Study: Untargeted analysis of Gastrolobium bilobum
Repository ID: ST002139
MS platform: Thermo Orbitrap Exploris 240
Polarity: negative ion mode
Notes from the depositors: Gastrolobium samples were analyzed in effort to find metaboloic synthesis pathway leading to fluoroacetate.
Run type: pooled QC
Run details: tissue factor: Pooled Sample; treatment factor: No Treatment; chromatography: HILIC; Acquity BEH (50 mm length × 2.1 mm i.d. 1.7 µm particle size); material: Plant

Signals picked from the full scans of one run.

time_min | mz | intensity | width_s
1.71 | 101.9338 | 6.0e4 | 3
1.71 | 236.0879 | 5.0e4 | 2
1.71 | 170.8709 | 4.8e4 | 2
1.71 | 192.8407 | 3.2e4 | 5
1.72 | 237.0802 | 4.6e4 | 2
1.72 | 165.0590 | 3.0e4 | 2
1.72 | 243.0623 | 4.1e5 | 1
1.72 | 203.0224 | 3.3e5 | 1
1.72 | 249.0954 | 1.3e5 | 1
1.72 | 239.0666 | 9.5e4 | 1
1.72 | 142.0509 | 8.8e4 | 2
1.72 | 185.0222 | 7.8e4 | 6
1.72 | 91.0243 | 4.2e4 | 3
1.72 | 217.0120 | 4.2e4 | 3
1.72 | 346.8094 | 3.1e4 | 3
1.72 | 365.1388 | 1.4e5 | 1
1.72 | 385.1354 | 1.3e5 | 1
1.72 | 327.1086 | 1.1e5 | 1
1.72 | 354.8410 | 1.0e5 | 5
1.72 | 547.1671 | 9.6e4 | 1
1.72 | 220.0252 | 6.2e4 | 1
1.72 | 167.0657 | 5.3e4 | 2
1.72 | 272.8770 | 5.1e4 | 4
1.72 | 189.0768 | 3.5e4 | 4
1.73 | 319.1334 | 2.4e5 | 1
1.73 | 411.1063 | 1.5e5 | 1
1.73 | 232.1191 | 1.3e5 | 2
1.73 | 375.1297 | 1.2e5 | 1
1.73 | 553.1566 | 1.1e5 | 1
1.73 | 270.8797 | 9.6e4 | 5
1.73 | 489.1226 | 8.2e4 | 1
1.73 | 206.0493 | 5.7e4 | 2
1.73 | 413.1032 | 5.3e4 | 1
1.73 | 145.9498 | 5.0e4 | 5
1.73 | 438.1254 | 3.9e4 | 1
1.73 | 399.1509 | 3.8e4 | 1
1.73 | 344.8122 | 3.4e4 | 3
1.73 | 193.0718 | 3.4e4 | 8
1.73 | 450.8292 | 3.0e4 | 2
1.73 | 448.8311 | 8.4e4 | 5
1.73 | 323.1185 | 5.5e4 | 1
1.73 | 356.8384 | 4.9e4 | 5
1.73 | 422.8286 | 4.9e4 | 3
1.73 | 505.0974 | 4.2e4 | 1
1.73 | 440.8000 | 3.7e4 | 4
1.73 | 190.0359 | 3.7e4 | 4
1.73 | 522.7634 | 3.1e4 | 4
1.73 | 236.0564 | 3.1e4 | 2
1.74 | 310.1145 | 2.8e5 | 1
1.74 | 341.0878 | 1.6e5 | 1
1.74 | 438.8026 | 6.0e4 | 4
1.74 | 366.8680 | 5.6e4 | 3
1.74 | 224.8034 | 3.5e4 | 3
1.74 | 532.7924 | 3.5e4 | 2
1.74 | 233.0965 | 3.6e5 | 1
1.74 | 300.0854 | 9.7e4 | 2
1.74 | 175.0249 | 6.1e4 | 2
1.74 | 234.8323 | 5.7e4 | 21
1.74 | 282.9063 | 4.9e4 | 3
1.74 | 358.8511 | 4.8e4 | 5
1.74 | 378.1020 | 3.5e4 | 1
1.75 | 280.9084 | 2.7e5 | 5
1.75 | 364.8698 | 1.8e5 | 4
1.75 | 371.0984 | 9.7e4 | 1
1.75 | 432.8572 | 8.4e4 | 4
1.75 | 142.9986 | 7.5e4 | 7
1.75 | 338.8670 | 7.0e4 | 5
1.75 | 163.0249 | 4.6e4 | 12
1.75 | 315.8933 | 3.7e4 | 6
1.75 | 294.9823 | 3.1e4 | 6
1.75 | 506.7903 | 3.0e4 | 3
1.75 | 348.8959 | 1.7e5 | 5
1.75 | 196.9470 | 1.5e5 | 6
1.75 | 129.0193 | 6.6e4 | 5
1.75 | 516.8188 | 4.8e4 | 2
1.75 | 500.8451 | 4.4e4 | 4
1.75 | 182.8967 | 3.1e4 | 5
1.76 | 87.0200 | 5.4e4 | 2
1.76 | 426.8388 | 4.5e4 | 5
1.76 | 350.8941 | 3.1e4 | 4
1.76 | 235.0725 | 1.1e5 | 1
1.76 | 251.0205 | 3.2e4 | 6
1.76 | 213.0156 | 3.0e4 | 4
1.76 | 250.9816 | 2.9e4 | 4
1.77 | 189.0349 | 2.2e5 | 2
1.77 | 208.9859 | 1.5e5 | 6
1.77 | 265.0542 | 1.2e5 | 1
1.77 | 172.0616 | 9.4e4 | 2
1.77 | 328.0899 | 8.6e4 | 1
1.77 | 194.9059 | 8.0e4 | 5
1.77 | 214.0568 | 5.5e4 | 1
1.77 | 363.9731 | 3.2e4 | 6
1.77 | 173.0091 | 2.6e5 | 9
1.77 | 350.0719 | 2.3e5 | 1
1.77 | 163.0612 | 2.2e5 | 2
1.77 | 366.0459 | 1.9e5 | 1
1.77 | 434.0333 | 1.1e5 | 1
1.77 | 329.0881 | 1.1e5 | 1
1.77 | 287.1014 | 8.3e4 | 1
1.77 | 220.9596 | 7.7e4 | 8
1.77 | 88.0040 | 6.6e4 | 9
1.77 | 418.0595 | 6.6e4 | 1
1.77 | 242.9998 | 5.4e4 | 6
1.77 | 145.0871 | 4.3e4 | 2
1.77 | 181.0177 | 4.2e4 | 6
1.77 | 119.9470 | 4.0e4 | 4
1.77 | 84.9907 | 3.0e4 | 7
1.77 | 356.0988 | 3.2e5 | 1
1.77 | 142.9818 | 2.6e5 | 5
1.77 | 208.9346 | 2.2e5 | 4
1.77 | 187.0975 | 1.6e5 | 2
1.77 | 174.9540 | 1.4e5 | 7
1.77 | 325.1075 | 1.4e5 | 1
1.77 | 210.9314 | 1.0e5 | 5
1.77 | 254.9057 | 7.9e4 | 5
1.77 | 210.9831 | 6.7e4 | 10
1.77 | 221.0667 | 6.4e4 | 1
1.77 | 212.9649 | 4.9e4 | 6
1.77 | 227.9997 | 4.0e4 | 4
1.77 | 161.0819 | 3.2e4 | 6
1.78 | 144.9775 | 2.8e5 | 10
1.78 | 116.9286 | 1.5e5 | 6
1.78 | 391.1250 | 1.3e5 | 1
1.78 | 389.1123 | 1.2e5 | 1
1.78 | 72.9931 | 4.0e4 | 6
1.78 | 406.8547 | 3.6e4 | 4
1.78 | 85.0295 | 3.2e4 | 2
1.78 | 264.9345 | 3.6e5 | 4
1.78 | 102.9568 | 2.3e5 | 6
1.78 | 354.1407 | 2.0e5 | 2
1.78 | 384.0726 | 1.8e5 | 1
1.78 | 310.1146 | 1.5e5 | 2
1.78 | 232.1191 | 1.4e5 | 3
1.78 | 146.9660 | 1.2e5 | 5
1.78 | 416.8833 | 8.0e4 | 4
1.78 | 235.9537 | 5.5e4 | 4
1.78 | 260.0627 | 5.4e4 | 1
1.78 | 182.9842 | 4.3e4 | 2
1.78 | 484.8709 | 4.1e4 | 3
1.78 | 286.9120 | 3.9e4 | 3
1.78 | 266.9326 | 3.5e4 | 2
1.79 | 232.9246 | 1.1e5 | 4
1.79 | 342.8774 | 9.0e4 | 4
1.79 | 173.9575 | 6.8e4 | 8
1.79 | 322.8933 | 6.5e4 | 3
1.79 | 193.0355 | 5.3e4 | 4
1.79 | 217.0482 | 4.5e4 | 2
1.79 | 236.0048 | 4.5e4 | 7
1.79 | 142.0510 | 4.3e4 | 2
1.79 | 296.0987 | 9.3e4 | 2
1.79 | 383.0389 | 4.8e4 | 1
1.79 | 296.9408 | 4.1e4 | 2
1.79 | 256.9029 | 3.9e4 | 5
1.79 | 170.9443 | 3.3e4 | 3
1.79 | 274.8900 | 3.2e4 | 5
1.79 | 122.9756 | 2.9e4 | 5
1.80 | 443.1196 | 4.0e5 | 1
1.80 | 523.1225 | 3.8e5 | 1
1.80 | 330.1193 | 3.4e5 | 2
1.80 | 367.0648 | 2.0e5 | 2
1.80 | 362.0733 | 1.4e5 | 2
1.80 | 550.1408 | 1.2e5 | 1
1.80 | 366.0962 | 1.2e5 | 1
1.80 | 601.1390 | 9.4e4 | 2
1.80 | 487.1459 | 6.5e4 | 1
1.80 | 137.0245 | 6.5e4 | 3
1.80 | 200.9530 | 5.5e4 | 8
1.80 | 296.9815 | 4.9e4 | 8
1.80 | 129.0194 | 2.4e5 | 2
1.80 | 393.1154 | 7.9e4 | 1
1.80 | 307.1401 | 7.2e4 | 1
1.80 | 376.1248 | 7.1e4 | 1
1.80 | 174.0171 | 4.7e4 | 1
1.80 | 368.0933 | 3.8e4 | 1
1.80 | 166.9935 | 3.2e4 | 2
1.81 | 435.0910 | 4.1e5 | 1
1.81 | 93.0079 | 3.8e5 | 4
1.81 | 187.9419 | 3.8e5 | 2
1.81 | 288.0853 | 3.0e5 | 1
1.81 | 229.9372 | 1.6e5 | 2
1.81 | 356.0730 | 9.8e4 | 1
1.81 | 351.0560 | 9.6e4 | 1
1.81 | 519.0521 | 6.8e4 | 2
1.81 | 286.9509 | 6.2e4 | 8
1.81 | 571.0657 | 4.0e4 | 2
1.81 | 75.0088 | 3.1e5 | 5
1.81 | 182.0460 | 2.7e5 | 1
1.81 | 255.0722 | 2.5e5 | 3
1.81 | 188.0565 | 2.4e5 | 3
1.81 | 227.0556 | 1.4e5 | 4
1.81 | 254.0155 | 1.2e5 | 5
1.81 | 305.0127 | 1.2e5 | 6
1.81 | 503.0786 | 9.4e4 | 2
1.81 | 371.0985 | 7.9e4 | 2
1.81 | 160.0074 | 6.7e4 | 1
1.81 | 451.0648 | 6.5e4 | 1
1.81 | 513.0343 | 5.9e4 | 1
1.81 | 174.0772 | 3.6e5 | 2
1.81 | 258.0749 | 1.2e5 | 2
1.81 | 222.0984 | 9.3e4 | 1
